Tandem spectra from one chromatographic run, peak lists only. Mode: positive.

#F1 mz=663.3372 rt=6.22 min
strong (>30%): 663.333
medium (5-30%): 365.137 543.387
weak (<5%): 89.056 133.086 165.090 177.107 223.136 240.136 247.199 270.140 290.226 293.177 311.202 317.208 344.187 349.234 366.141 367.131 367.275 485.295 532.459 544.387 583.437 584.383 619.391 661.376 661.422

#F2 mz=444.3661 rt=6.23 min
strong (>30%): 444.362
medium (5-30%): 82.946 85.025 109.102 119.085 121.104 133.084 137.130 145.048 151.116 167.135 185.129 227.193 239.188 243.120 249.195 276.118 301.267 314.136 367.135 377.253 397.261 409.322 425.235 427.356 429.353 442.248 442.309

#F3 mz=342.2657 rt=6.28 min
strong (>30%): 99.084 105.034 139.106 163.077 185.114 211.164 263.261 301.138
medium (5-30%): 111.120 137.099 141.098 164.081 173.107 183.167 201.176 215.172 218.149 225.227 231.163 240.241 276.198 277.218 279.242 280.236 282.270 307.244 307.268 322.269

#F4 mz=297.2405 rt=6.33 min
strong (>30%): 279.232 297.239
medium (5-30%): 91.058 93.069 97.102 99.043 105.066 113.098 121.106 141.088 149.133 155.109 158.189 163.143 167.107 173.111 179.144 180.185 195.142 207.174 209.156 219.171 243.209 258.250 261.219 278.217 280.237 295.227

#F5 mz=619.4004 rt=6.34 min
strong (>30%): 619.401
medium (5-30%): 184.070 291.229 617.383
weak (<5%): 103.040 165.128 166.092 175.145 201.158 203.143 209.118 218.146 223.131 226.167 233.168 247.944 248.979 277.176 293.217 319.218 325.229 337.117 363.223 414.287 540.047 575.361 581.444 599.426

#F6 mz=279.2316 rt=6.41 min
strong (>30%): 167.105 279.228
medium (5-30%): 91.059 95.088 97.103 103.040 105.069 109.105 121.065 121.102 123.120 126.131 133.098 147.115 150.109 153.125 177.162 181.163 183.133 185.159 191.187 195.132 197.150 234.184 235.161 243.214 261.213 262.188

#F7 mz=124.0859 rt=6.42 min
strong (>30%): 124.087
medium (5-30%): 123.051 123.092 123.118 123.956 124.113

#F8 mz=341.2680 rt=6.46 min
strong (>30%): 201.149 341.264
medium (5-30%): 85.099 93.072 95.080 109.106 128.119 143.112 147.114 149.137 161.128 163.077 173.114 177.128 195.140 196.144 207.210 213.151 240.233 241.184 261.217 277.223 279.229 294.202 295.232 307.266 324.319 325.170

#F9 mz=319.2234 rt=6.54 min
strong (>30%): 319.223
medium (5-30%): 125.096 173.141 184.179 273.185 317.223
weak (<5%): 95.085 111.118 138.129 149.059 208.025 211.211 229.217 240.207 243.162 279.201 284.277 303.251 317.164

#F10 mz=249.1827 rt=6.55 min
strong (>30%): 95.089 133.107 207.125 209.189 247.165

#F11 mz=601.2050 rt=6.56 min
strong (>30%): 601.207
medium (5-30%): 233.078 381.097 479.168
weak (<5%): 111.082 123.082 133.091 134.085 135.120 141.095 161.130 247.162 261.110 309.195 317.217 319.227 373.207 382.093 421.124 480.165 485.336 581.476 583.398 598.329 598.412 598.464 599.355 599.405

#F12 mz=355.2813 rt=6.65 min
strong (>30%): 355.280
weak (<5%): 99.064 109.102 119.086 125.095 136.120 139.108 161.089 170.099 171.120 240.138 293.204 311.159 311.215 313.289 319.260 320.152 320.295 323.252 332.311 336.266 338.320 340.275 352.126 353.198 353.275 353.303 353.340

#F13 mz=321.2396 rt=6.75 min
strong (>30%): 321.239
medium (5-30%): 89.020 145.086 197.039 201.149 247.158 268.176 274.176 281.240 303.207 304.222 305.241 319.164 319.218
weak (<5%): 146.082 277.210 287.247 303.170

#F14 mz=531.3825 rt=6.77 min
strong (>30%): 531.387
medium (5-30%): 529.343
weak (<5%): 177.150 187.149 189.162 197.139 220.167 223.145 237.148 253.190 300.264 313.230 331.213 356.246 359.220 375.152 375.294 409.347 451.300 451.342 469.330 470.342 471.338 497.350 512.425 528.281 529.251 529.304

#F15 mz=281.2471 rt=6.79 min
strong (>30%): 97.103 225.191 236.213 245.230 263.236 264.240 281.250
medium (5-30%): 81.064 96.091 109.061 111.115 112.076 119.087 123.113 125.090 125.125 126.095 148.118 151.150 153.130 157.153 165.159 184.172 185.147 205.206 221.212 235.199 239.202

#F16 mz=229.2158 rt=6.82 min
strong (>30%): 229.214
medium (5-30%): 97.065 97.100 101.059 105.066 109.100 131.103 168.115 211.201

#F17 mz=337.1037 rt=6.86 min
strong (>30%): 337.106
medium (5-30%): 171.133 203.147 291.194 293.212 295.227 321.239 335.250
weak (<5%): 127.144 137.125 156.115 163.149 191.173 193.149 195.144 251.153 279.169 290.225 317.212 317.276 321.290 335.069

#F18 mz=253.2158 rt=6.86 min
strong (>30%): 97.065 98.104 109.102 111.121 122.100 135.113 151.150 165.133 183.135 209.121 217.157 217.199 226.120 233.227 235.202 236.203
medium (5-30%): 121.098 237.225

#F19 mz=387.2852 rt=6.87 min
strong (>30%): 387.291
medium (5-30%): 97.065 102.058 112.083 123.082 139.111 161.132 183.140 199.096 259.168 272.054 323.252 324.324 325.209 327.128 343.223 368.321 385.197 385.259 385.386
weak (<5%): 161.022 232.089 322.152 355.289 367.334 369.314

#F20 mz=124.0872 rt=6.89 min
strong (>30%): 124.086
medium (5-30%): 97.066

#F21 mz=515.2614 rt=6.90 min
strong (>30%): 515.258
medium (5-30%): 435.364 513.345
weak (<5%): 88.085 89.057 95.048 97.069 129.094 135.119 163.113 205.198 221.136 223.204 227.242 239.147 241.215 249.145 334.264 355.260 395.293 397.262 398.268 436.312 436.367 455.305 482.336 497.391 512.326

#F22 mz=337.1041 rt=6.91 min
strong (>30%): 337.105
medium (5-30%): 109.104 291.270 295.224 335.250
weak (<5%): 95.084 131.000 133.103 163.147 165.093 165.127 181.123 193.124 197.157 199.134 223.200 227.162 253.144 261.124 265.250 287.152 293.208 293.251 313.141 318.278 319.278 321.240 335.215

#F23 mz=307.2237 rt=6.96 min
strong (>30%): 305.249 307.223
medium (5-30%): 95.085 121.103 123.084 136.083 154.122 171.138 172.119 181.112 183.138 203.127 218.191 249.189 259.206 260.216 261.230 277.222 278.210 287.241 289.220 291.267 305.201
weak (<5%): 133.039 175.113 195.136 244.213 279.263

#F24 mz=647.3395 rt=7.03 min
strong (>30%): 647.340
medium (5-30%): 527.391
weak (<5%): 95.084 97.063 151.118 235.088 237.064 239.089 265.101 271.189 307.221 331.221 332.228 335.223 335.243 337.106 347.261 352.753 359.229 409.372 455.327 528.396 567.381 567.444 568.447 627.430 644.435 645.399

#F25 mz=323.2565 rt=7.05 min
strong (>30%): 323.254
medium (5-30%): 91.056 105.073 123.112 156.152 159.110 161.135 163.148 166.137 231.135 247.208 251.202 251.238 275.208 301.184 321.189
weak (<5%): 117.065 178.133 186.163 211.111 283.270 321.243

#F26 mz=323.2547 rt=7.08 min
strong (>30%): 323.253
medium (5-30%): 87.089 107.073 121.100 151.115 175.150 176.147 211.170 223.138 249.218 264.238 265.256 276.198 277.217 279.190 280.258 321.169 321.221 321.241 321.276

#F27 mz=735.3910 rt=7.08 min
strong (>30%): 735.391
medium (5-30%): 615.435 616.443
weak (<5%): 105.069 119.084 125.041 149.136 169.114 179.110 187.112 207.098 229.141 232.100 235.137 243.114 252.182 321.156 335.210 341.237 385.181 391.250 463.315 688.371 717.479 731.469 733.370 733.435 733.470

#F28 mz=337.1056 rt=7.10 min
strong (>30%): 337.106
medium (5-30%): 135.117 163.108 197.156 277.175 295.260 335.199 335.220 335.256 335.304
weak (<5%): 173.117 236.129 240.227 251.123 275.208 280.264 291.187 309.274 321.232

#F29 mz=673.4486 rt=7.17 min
strong (>30%): 673.449
medium (5-30%): 347.254
weak (<5%): 113.097 133.086 151.111 159.119 175.110 185.074 215.176 251.096 261.215 283.029 333.202 345.239 348.260 349.239 349.268 351.218 365.138 419.211 432.312 450.362 451.317 530.370 637.458 670.441 670.499 671.441

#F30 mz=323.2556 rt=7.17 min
strong (>30%): 321.235 323.254
medium (5-30%): 95.046 95.089 109.100 115.074 151.076 165.124 175.146 209.196 232.173 261.228 277.217 291.187 294.248
weak (<5%): 137.099 177.158 180.147 217.140 233.220 243.204 251.237 275.196 304.273 306.280 318.375 319.871 321.199

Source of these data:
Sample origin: Homo sapiens
MS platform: maXis
Preparation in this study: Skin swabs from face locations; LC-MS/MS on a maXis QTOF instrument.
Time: day 1, 24 hours after first use
Treatment: Colgate facial cleanser
Material: facial skin swab
Title: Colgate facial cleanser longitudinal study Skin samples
